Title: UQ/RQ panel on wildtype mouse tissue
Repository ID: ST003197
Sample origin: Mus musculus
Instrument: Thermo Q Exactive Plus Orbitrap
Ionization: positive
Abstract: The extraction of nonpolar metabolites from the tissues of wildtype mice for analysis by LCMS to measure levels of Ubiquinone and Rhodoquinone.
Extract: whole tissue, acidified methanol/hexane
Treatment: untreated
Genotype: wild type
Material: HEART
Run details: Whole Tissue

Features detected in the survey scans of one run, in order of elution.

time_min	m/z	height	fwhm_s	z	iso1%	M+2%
1.38	708.503	1.9e4	16	-	-	-
1.38	907.590	1.2e4	1	-	-	-
1.42	907.603	1.8e4	1	-	-	-
1.42	672.528	3.2e4	3	1	39	-
1.43	766.551	1.9e4	40	-	-	-
1.43	817.714	1.7e4	10	-	-	-
1.45	870.701	1.5e4	16	-	-	-
1.46	846.624	1.5e4	28	-	-	-
1.47	772.588	1.1e4	19	-	-	-
1.48	860.526	1.2e4	7	-	-	-
1.48	931.519	1.6e4	12	-	-	-
1.49	708.502	1.8e4	10	-	-	-
1.49	870.700	1.5e4	6	-	-	-
1.51	817.698	1.4e4	1	-	-	-
1.53	931.537	1.3e4	1	-	-	-
1.54	931.519	1.4e4	1	-	-	-
1.54	806.566	1.4e4	1	-	-	-
1.55	774.605	1.9e4	65	-	-	-
1.56	931.531	1.3e4	9	-	-	-
1.57	864.568	1.4e4	5	-	-	-
1.57	865.572	1.2e4	2	-	-	-
1.57	845.696	1.4e4	1	-	-	-
1.57	764.624	1.1e4	1	-	-	-
1.58	801.693	1.9e4	30	-	-	-
1.59	902.584	2.0e4	10	-	-	-
1.60	890.577	1.6e4	4	-	-	-
1.60	870.699	1.6e4	3	1	72	-
1.60	709.505	1.2e4	5	-	-	-
1.61	730.571	1.2e4	8	-	-	-
1.62	801.680	1.5e4	1	-	-	-
1.63	865.576	1.3e4	7	-	-	-
1.64	617.180	1.2e4	6	-	-	-
1.64	864.572	1.2e4	1	-	-	-
1.66	881.607	1.6e4	2	-	-	-
1.66	616.178	2.6e4	7	-	-	-
1.66	708.498	1.7e4	3	-	-	-
1.67	800.624	1.2e4	38	-	-	-
1.67	890.581	1.8e4	16	-	-	-
1.68	864.563	1.4e4	6	-	-	-
1.69	854.577	1.8e4	11	-	-	-
1.70	846.616	1.2e4	2	-	-	-
1.72	801.683	1.4e4	1	-	-	-
1.72	760.220	1.4e4	26	-	-	-
1.72	881.598	1.5e4	6	1	77	-
1.74	860.526	1.3e4	16	-	-	-
1.75	642.517	1.3e4	5	1	46	-
1.75	907.607	1.4e4	1	-	-	-
1.75	834.605	1.1e4	3	-	-	-
1.76	801.693	1.7e4	2	-	-	-
1.76	870.553	1.3e4	9	-	-	-
1.77	801.682	1.4e4	2	-	-	-
1.78	907.615	1.6e4	2	-	-	-
1.78	927.522	1.4e4	9	-	-	-
1.78	881.605	1.3e4	2	-	-	-
1.81	817.706	1.5e4	2	-	-	-
1.81	864.568	1.3e4	7	-	-	-
1.82	907.599	1.5e4	3	-	-	-
1.83	860.517	1.2e4	2	-	-	-
1.84	881.593	1.3e4	5	-	-	-
1.84	748.595	1.1e4	3	-	-	-
1.85	708.503	2.1e4	48	-	-	-
1.85	931.531	1.4e4	8	-	-	-
1.88	881.607	1.7e4	4	-	-	-
1.88	864.557	1.3e4	1	-	-	-
1.90	907.614	1.6e4	14	-	-	-
1.91	766.552	1.8e4	9	-	-	-
1.91	817.717	1.7e4	10	-	-	-
1.92	881.594	1.4e4	6	-	-	-
1.92	890.581	1.5e4	36	-	-	-
1.93	864.565	1.6e4	9	-	-	-
1.93	817.688	1.2e4	1	-	-	-
1.93	685.206	1.9e4	128	-	-	-
1.94	864.558	1.3e4	2	-	-	-
1.94	746.577	1.7e4	51	-	-	-
1.95	890.574	1.8e4	1	-	-	-
1.95	817.716	1.6e4	7	-	-	-
1.95	854.576	1.1e4	16	-	-	-
1.99	881.607	1.4e4	3	-	-	-
1.99	860.528	1.2e4	10	-	-	-
2.00	931.531	1.3e4	7	-	-	-
2.04	902.583	1.8e4	22	-	-	-
2.04	931.531	1.3e4	3	-	-	-
2.05	864.571	1.1e4	2	-	-	-
2.05	845.678	1.5e4	33	-	-	-
2.06	907.613	1.9e4	7	-	-	-
2.09	881.593	1.3e4	5	-	-	-
2.10	876.556	1.8e4	32	-	-	-
2.10	881.608	1.5e4	2	-	-	-
2.11	744.563	1.6e4	33	-	-	-
2.11	864.563	1.6e4	4	-	-	-
2.12	931.533	1.5e4	2	-	-	-
2.14	931.519	1.4e4	3	-	-	-
2.16	870.696	1.6e4	3	-	-	-
2.18	881.607	1.5e4	3	-	-	-
2.18	845.690	1.3e4	1	-	-	-
2.18	817.716	1.6e4	7	-	-	-
2.19	800.623	1.2e4	11	-	-	-
2.19	881.593	1.2e4	5	-	-	-
2.22	864.567	1.4e4	7	-	-	-
2.22	860.529	1.2e4	11	-	-	-
2.25	860.518	1.2e4	1	-	-	-
2.26	832.595	1.2e4	5	-	-	-
2.26	718.545	1.5e4	14	-	-	-
2.27	630.550	2.6e4	130	-	-	-
2.27	846.625	1.4e4	25	-	-	-
2.27	931.526	1.6e4	5	-	-	-
2.28	903.573	1.2e4	47	-	-	-
2.29	886.542	1.6e4	5	-	-	-
2.29	941.485	1.6e4	35	-	-	-
2.29	746.579	1.6e4	5	-	-	-
2.29	801.693	1.9e4	23	-	-	-
2.29	881.607	1.3e4	1	-	-	-
2.30	766.551	2.2e4	48	-	-	-
2.30	817.716	1.7e4	10	-	-	-
2.30	902.582	2.0e4	12	-	-	-
2.30	652.539	1.1e4	2	-	-	-
2.31	680.481	1.4e4	6	-	-	-
2.32	665.467	1.2e4	1	-	-	-
2.32	680.488	1.2e4	1	-	-	-
2.32	931.515	1.4e4	1	-	-	-
2.33	907.614	1.7e4	12	-	-	-
2.35	931.532	1.3e4	2	-	-	-
2.35	780.553	1.3e4	3	-	-	-
2.35	817.691	1.1e4	1	-	-	-
2.36	864.563	1.5e4	4	-	-	-
2.36	886.547	1.5e4	11	-	-	-
2.36	881.593	1.4e4	3	-	-	-
2.37	907.610	1.6e4	6	-	-	-
2.41	881.595	1.4e4	8	-	-	-
2.42	846.623	1.3e4	10	-	-	-
2.43	774.609	1.6e4	6	-	-	-
2.44	718.545	1.4e4	31	1	51	-
2.44	931.519	1.3e4	1	-	-	-
2.44	931.533	1.4e4	2	-	-	-
2.44	860.529	1.2e4	12	-	-	-
2.46	864.560	1.3e4	2	-	-	-
2.47	801.684	1.4e4	2	-	-	-
2.47	817.716	1.7e4	11	-	-	-
2.47	859.532	1.5e4	1	-	-	-
2.47	817.694	1.1e4	1	-	-	-
2.48	800.623	1.2e4	6	-	-	-
2.50	907.614	1.4e4	2	-	-	-
2.50	870.700	1.8e4	57	-	-	-
2.50	844.696	2.4e4	108	-	-	-
2.51	886.546	1.4e4	8	-	-	-
2.52	806.569	1.2e4	42	-	-	-
2.52	907.600	1.4e4	2	-	-	-
2.53	774.605	1.5e4	9	-	-	-
2.55	931.532	1.2e4	4	-	-	-
2.55	744.561	1.6e4	42	-	-	-
2.56	846.624	1.5e4	5	-	-	-
2.56	907.614	1.7e4	6	-	-	-
2.56	890.581	1.7e4	25	-	-	-
2.58	802.679	1.2e4	130	-	-	-
2.58	845.692	1.3e4	1	-	-	-
2.60	870.709	1.3e4	1	-	-	-
2.60	774.599	1.3e4	1	-	-	-
2.60	845.679	1.1e4	13	-	-	-
2.61	864.570	1.2e4	2	-	-	-
2.62	912.562	1.2e4	17	-	-	-
2.63	839.547	1.2e4	1	-	-	-
2.63	864.552	1.2e4	1	-	-	-
2.65	774.603	1.6e4	15	-	-	-
2.65	817.716	1.6e4	17	-	-	-
2.65	886.550	1.4e4	2	-	-	-
2.65	931.531	1.4e4	4	-	-	-
2.67	845.689	1.3e4	1	-	-	-
2.68	903.574	1.1e4	5	-	-	-
2.69	870.701	1.6e4	37	-	-	-
2.69	907.614	1.6e4	6	-	-	-
2.70	860.528	1.2e4	17	1	79	-
2.72	801.691	1.9e4	19	-	-	-
2.72	760.221	1.4e4	69	-	-	-
2.72	931.518	1.3e4	2	-	-	-
2.72	859.530	1.6e4	19	-	-	-
2.73	845.678	1.2e4	6	-	-	-
2.74	839.564	1.2e4	26	-	-	-
2.75	907.617	1.5e4	1	-	-	-
2.75	912.564	1.2e4	3	-	-	-
2.76	774.610	1.4e4	1	-	-	-
2.77	780.551	1.3e4	1	-	-	-
2.80	800.623	1.1e4	15	-	-	-
2.80	907.615	1.4e4	3	-	-	-
2.80	832.600	1.2e4	1	-	-	-
2.82	844.674	1.8e4	2	-	-	-
2.83	841.569	1.3e4	3	-	-	-
2.84	907.597	1.4e4	3	-	-	-
2.86	801.693	1.9e4	11	-	-	-
2.86	845.679	1.2e4	5	-	-	-
2.87	864.567	1.3e4	11	-	-	-
2.87	931.518	1.3e4	1	-	-	-
2.88	941.487	1.4e4	53	-	-	-
2.88	817.693	1.4e4	1	-	-	-
2.90	800.622	1.2e4	6	-	-	-
2.91	839.551	1.6e4	2	-	-	-
2.93	774.605	1.7e4	13	-	-	-
2.94	760.220	1.4e4	68	-	-	-
2.94	718.544	1.3e4	6	-	-	-
2.94	907.614	1.5e4	4	-	-	-
2.98	864.568	1.3e4	55	-	-	-
